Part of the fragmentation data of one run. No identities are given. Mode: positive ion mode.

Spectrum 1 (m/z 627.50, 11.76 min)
strong (>30%): 625.49 627.44
medium (5-30%): 90.98 142.94 185.13 254.57 264.11 269.27 311.29 354.89 373.29 624.62 625.62 627.50

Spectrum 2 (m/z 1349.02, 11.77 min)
strong (>30%): 685.43 686.44
medium (5-30%): 687.44 688.44 1348.88
weak (<5%): 398.23 474.57 566.89 625.86 685.56 703.44 727.45 956.98 1347.47

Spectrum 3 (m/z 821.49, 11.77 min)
strong (>30%): 685.43 686.44
medium (5-30%): 90.64 157.09 158.97 162.13 226.95 362.93 634.89 685.37 687.45 688.44 753.42 821.61

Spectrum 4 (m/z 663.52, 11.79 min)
strong (>30%): 495.27 663.46
medium (5-30%): 158.96 226.95 327.08 362.92 383.14 439.20 496.27 551.33 607.39 608.40 629.46 631.47

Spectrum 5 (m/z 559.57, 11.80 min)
strong (>30%): 559.52
medium (5-30%): 158.97 218.92 226.95 321.34 391.34 493.87 554.84 557.40 557.44 557.52 559.23 559.38 559.85

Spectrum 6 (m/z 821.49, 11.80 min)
strong (>30%): 161.10 685.43 686.44 687.44
medium (5-30%): 142.94 163.12 164.92 294.94 362.93 430.92 631.46 753.57 818.61 821.59

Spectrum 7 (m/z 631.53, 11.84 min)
strong (>30%): 226.95 362.93 430.91 628.44 629.45 631.47
medium (5-30%): 142.94 158.96 481.31 498.91 599.38 628.90 629.53 629.59

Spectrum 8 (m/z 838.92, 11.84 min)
strong (>30%): 173.08 226.95 566.89 702.86
medium (5-30%): 158.96 175.12 294.93 362.92 430.92 498.91 499.91 585.45 631.47 634.88

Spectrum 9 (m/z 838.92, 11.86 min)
strong (>30%): 226.95 362.93 634.88 702.87
medium (5-30%): 158.97 173.08 227.92 430.92 498.90 566.89 631.47 770.85 838.56 838.83

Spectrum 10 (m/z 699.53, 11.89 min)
strong (>30%): 158.96 226.95 362.93 430.91 498.90 631.47 632.47 699.47
medium (5-30%): 142.94 311.29 431.92 627.44 629.45 633.47

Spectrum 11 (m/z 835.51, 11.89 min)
strong (>30%): 226.95 430.91 566.89
medium (5-30%): 158.97 173.08 362.93 629.45 630.46 631.47 634.88 702.86 832.58 832.62 835.45

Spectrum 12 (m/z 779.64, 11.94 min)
strong (>30%): 779.56
medium (5-30%): 118.12 122.10 142.94 205.70 226.95 268.30 373.29 523.32 525.35 631.47 711.38 777.57 777.69

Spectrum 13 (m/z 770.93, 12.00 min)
strong (>30%): 158.96 226.95 430.91 498.90 566.89 767.44
medium (5-30%): 362.93 432.91 631.47 632.47 634.87 702.86 768.46 770.68

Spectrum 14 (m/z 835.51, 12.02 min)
strong (>30%): 226.95
medium (5-30%): 72.22 158.96 362.93 430.92 566.89 629.45 631.47 633.47 634.88 635.88 699.45 702.86 832.57

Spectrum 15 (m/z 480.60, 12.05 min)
strong (>30%): 480.51 480.55
medium (5-30%): 256.26 275.41 283.08 298.92 310.99 344.13 385.24 400.20 430.16 436.48 441.29 465.33

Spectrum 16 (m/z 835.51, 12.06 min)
strong (>30%): 158.96 226.95 362.93 430.91 566.89 702.86
medium (5-30%): 292.96 294.94 325.22 629.46 631.47 632.47 633.48 835.43

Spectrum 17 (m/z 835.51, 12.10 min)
strong (>30%): 158.96 226.95 362.93 430.91 566.89 631.47
medium (5-30%): 227.96 437.18 498.90 629.45 632.47 634.88 702.86 767.45

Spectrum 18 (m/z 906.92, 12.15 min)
strong (>30%): 226.95 362.92
medium (5-30%): 69.06 430.92 498.89 630.47 631.47 632.47 634.87 702.87 703.88 770.85 903.55 904.43

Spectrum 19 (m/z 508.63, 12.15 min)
strong (>30%): 508.58
medium (5-30%): 226.95 256.27 270.32 284.29 298.32 318.81 371.16 372.16 439.15 467.00 489.41 506.56 508.48

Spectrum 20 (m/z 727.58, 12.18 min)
strong (>30%): 685.44 686.44
medium (5-30%): 687.44
weak (<5%): 226.95 686.37 727.50 727.65

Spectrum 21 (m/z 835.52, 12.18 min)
strong (>30%): 226.95
medium (5-30%): 294.94 362.93 430.91 498.90 566.89 631.47 632.47 634.87 702.86 770.85 831.59 832.61 835.45

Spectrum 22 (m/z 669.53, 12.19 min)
strong (>30%): 226.95 629.45 630.46 631.47 669.47
medium (5-30%): 142.94 158.96 227.95 283.27 311.29 362.93 498.90 632.47 667.41

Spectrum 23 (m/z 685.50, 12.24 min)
strong (>30%): 685.43
weak (<5%): 143.95 164.95 173.16 226.95 284.29 386.84 427.93 620.90 669.57 683.43 683.62 685.36 685.56

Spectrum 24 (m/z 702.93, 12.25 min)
strong (>30%): 158.96 226.95 362.93 430.91 631.47
medium (5-30%): 142.94 294.94 432.97 498.91 566.89 633.48 700.46 701.40 702.65

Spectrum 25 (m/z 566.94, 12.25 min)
strong (>30%): 158.96 226.95 362.93 430.91
medium (5-30%): 198.04 227.96 265.96 294.94 364.93 431.92 522.55 564.50 564.61 567.31

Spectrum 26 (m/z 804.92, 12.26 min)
strong (>30%): 146.12 226.95
medium (5-30%): 127.25 146.09 147.12 158.96 325.23 362.92 418.91 430.91 498.90 522.59 802.44 804.64

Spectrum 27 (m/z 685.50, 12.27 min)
strong (>30%): 685.43
weak (<5%): 149.11 191.51 226.95 310.94 495.90 594.81 618.55 664.44 681.68 683.44 683.56 685.62 685.72

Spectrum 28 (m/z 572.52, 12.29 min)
strong (>30%): 572.46
medium (5-30%): 131.05 218.91 363.25 498.39 531.51 569.32 569.35 569.59 569.87 570.78 572.27 572.39 572.57

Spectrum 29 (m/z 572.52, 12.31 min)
strong (>30%): 572.47
medium (5-30%): 226.95 371.16 498.40 572.53 572.58
weak (<5%): 142.13 158.96 175.14 302.18 303.15 404.68 536.28 569.43

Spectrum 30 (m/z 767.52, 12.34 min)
strong (>30%): 158.97 226.95 362.93 430.91 498.90 566.89 631.47 767.44
medium (5-30%): 142.94 632.47 634.88 702.86 765.62 767.58

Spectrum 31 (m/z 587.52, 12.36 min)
strong (>30%): 587.46
medium (5-30%): 158.96 226.95 252.91 430.91 540.41 544.50 565.86 572.97 580.67 584.56 584.88 585.55 587.56

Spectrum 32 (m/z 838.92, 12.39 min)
strong (>30%): 226.95
medium (5-30%): 158.96 227.95 362.93 430.92 498.90 566.89 586.45 627.45 631.47 702.86 767.45 770.85 835.42

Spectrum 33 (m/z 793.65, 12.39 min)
strong (>30%): 793.58
medium (5-30%): 121.09 226.95 246.18 297.28 329.09 353.31 488.89 497.32 512.50 537.34 538.35 744.92 791.62

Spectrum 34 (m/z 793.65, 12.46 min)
strong (>30%): 793.58
medium (5-30%): 497.32 537.34 538.34 791.64
weak (<5%): 209.11 226.95 239.24 313.27 498.31 515.35 757.54 774.32 793.74

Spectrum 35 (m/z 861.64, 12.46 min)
strong (>30%): 793.58 794.58 795.58
medium (5-30%): 226.95 362.92 497.31 497.34 537.34 585.46 591.54 757.60 859.38 861.52 861.74

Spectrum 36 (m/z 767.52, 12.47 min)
strong (>30%): 158.96 226.95 430.91 498.90 631.47 632.47
medium (5-30%): 142.94 566.89 630.45 634.87 702.88 765.42 765.52 767.44

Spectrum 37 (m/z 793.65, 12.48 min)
strong (>30%): 793.58
medium (5-30%): 226.95 497.31 537.34 538.34
weak (<5%): 158.96 219.08 354.31 476.32 498.31 515.36 539.35 592.53 791.63

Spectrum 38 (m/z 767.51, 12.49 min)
strong (>30%): 158.96 226.95 430.91 498.90 566.89 629.45 631.47 632.48 634.88 767.45
medium (5-30%): 142.94 294.94 362.93 765.49

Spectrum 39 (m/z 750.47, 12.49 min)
strong (>30%): 709.38 710.38 711.38 712.38
medium (5-30%): 142.94 158.96 226.95 362.95 445.44 693.35 694.36 713.39 746.84 750.42

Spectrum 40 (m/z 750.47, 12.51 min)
strong (>30%): 709.38 710.38 711.38
medium (5-30%): 158.96 226.96 362.92 653.32 694.35 712.38 713.37 746.42 747.85 748.87 750.51

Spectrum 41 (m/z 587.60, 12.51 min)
strong (>30%): 226.95 544.55 587.54
medium (5-30%): 117.05 311.94 454.18 454.31 478.77 545.58 552.84 554.35 555.91 582.91 587.30

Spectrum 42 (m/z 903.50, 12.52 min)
strong (>30%): 226.95 430.92
medium (5-30%): 158.96 226.90 294.94 362.92 498.91 629.45 631.47 632.48 634.88 767.43 770.85 903.41

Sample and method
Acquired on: maXis
Run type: blank
Method: LC-ESI-qToF MS/MS, maXis
Study: Cyanobacteria
Accession: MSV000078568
